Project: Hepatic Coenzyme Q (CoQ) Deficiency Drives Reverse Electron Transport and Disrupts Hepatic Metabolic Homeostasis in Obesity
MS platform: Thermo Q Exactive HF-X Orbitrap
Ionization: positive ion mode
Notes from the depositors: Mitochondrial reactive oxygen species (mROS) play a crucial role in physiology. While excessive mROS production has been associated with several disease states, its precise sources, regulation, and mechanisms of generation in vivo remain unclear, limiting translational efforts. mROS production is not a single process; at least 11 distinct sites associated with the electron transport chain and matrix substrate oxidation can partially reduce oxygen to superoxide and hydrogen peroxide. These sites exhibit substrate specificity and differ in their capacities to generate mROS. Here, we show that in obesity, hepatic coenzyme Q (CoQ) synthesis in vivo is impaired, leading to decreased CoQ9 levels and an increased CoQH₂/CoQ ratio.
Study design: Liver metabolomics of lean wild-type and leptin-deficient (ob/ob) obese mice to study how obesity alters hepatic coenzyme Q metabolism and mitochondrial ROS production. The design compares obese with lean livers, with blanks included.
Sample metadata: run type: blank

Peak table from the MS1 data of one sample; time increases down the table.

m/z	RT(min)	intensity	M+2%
175.002	1.35	4.0e4	-
195.018	1.35	3.8e4	-
416.934	1.35	3.8e4	-
578.961	1.35	3.7e4	-
80.989	1.35	3.7e4	-
146.165	1.35	3.4e4	-
432.965	1.35	3.2e4	-
241.000	1.35	3.0e4	-
258.944	1.35	2.9e4	-
142.998	1.35	2.8e4	-
140.986	1.35	2.7e4	-
187.945	1.35	2.5e4	-
160.009	1.35	2.5e4	-
354.942	1.35	2.5e4	-
189.019	1.35	2.3e4	-
237.011	1.35	2.1e4	-
143.036	1.35	2.0e4	-
404.994	1.35	1.9e4	-
249.065	1.35	1.9e4	-
380.874	1.35	1.9e4	-
179.126	1.35	1.8e4	-
118.123	1.35	1.7e4	-
184.025	1.35	1.6e4	-
520.919	1.37	4.1e4	-
536.950	1.37	2.8e4	-
280.980	1.37	2.7e4	-
360.959	1.37	2.5e4	-
298.987	1.37	2.5e4	-
300.950	1.37	2.5e4	-
462.877	1.37	2.4e4	-
202.056	1.37	2.3e4	-
502.869	1.37	1.7e4	-
197.130	1.37	1.5e4	-
478.908	1.39	3.9e4	-
314.968	1.39	3.8e4	-
337.984	1.39	3.0e4	-
316.962	1.39	2.4e4	-
596.905	1.39	2.1e4	-
542.967	1.39	1.9e4	-
116.107	1.39	1.8e4	-
341.229	1.39	1.7e4	-
201.003	1.39	1.4e4	-
239.082	1.39	1.4e4	-
263.977	1.41	3.6e4	-
297.953	1.41	3.2e4	-
182.983	1.41	3.1e4	-
100.972	1.41	3.0e4	-
165.001	1.41	2.5e4	-
206.028	1.41	2.1e4	-
180.150	1.41	2.0e4	-
259.152	1.41	2.0e4	-
379.847	1.41	1.4e4	-
141.984	1.43	3.8e4	-
171.993	1.43	3.0e4	-
188.176	1.43	2.7e4	-
313.986	1.43	2.4e4	-
113.060	1.43	2.1e4	-
106.087	1.43	2.0e4	-
187.004	1.43	2.0e4	-
602.922	1.43	1.8e4	-
145.046	1.43	1.5e4	-
135.102	1.43	1.4e4	-
139.942	1.45	2.3e4	-
244.879	1.45	2.1e4	-
183.035	1.45	2.0e4	-
147.013	1.45	1.9e4	-
142.009	1.45	1.4e4	-
254.947	1.47	3.8e4	-
354.963	1.47	3.2e4	-
356.941	1.47	3.1e4	-
212.936	1.47	3.1e4	-
196.145	1.47	3.0e4	-
199.949	1.47	2.9e4	-
148.989	1.47	2.2e4	-
380.956	1.47	2.1e4	-
379.964	1.47	2.0e4	-
237.028	1.47	2.0e4	-
421.966	1.47	1.9e4	-
663.455	1.47	1.4e4	-
290.914	1.49	3.7e4	-
259.908	1.49	3.5e4	-
166.055	1.49	3.4e4	-
254.938	1.49	2.7e4	-
217.047	1.49	2.5e4	-
146.948	1.49	2.3e4	-
336.950	1.49	2.2e4	-
225.998	1.49	2.2e4	-
584.977	1.49	2.0e4	-
484.925	1.49	2.0e4	-
140.063	1.49	1.9e4	-
271.964	1.49	1.7e4	-
263.903	1.49	1.3e4	-
122.981	1.51	3.6e4	-
261.905	1.51	3.4e4	-
318.948	1.51	1.8e4	-
312.952	1.51	1.8e4	-
182.026	1.54	3.7e4	-
242.881	1.54	2.6e4	-
144.919	1.54	1.5e4	-
204.994	1.54	1.4e4	-
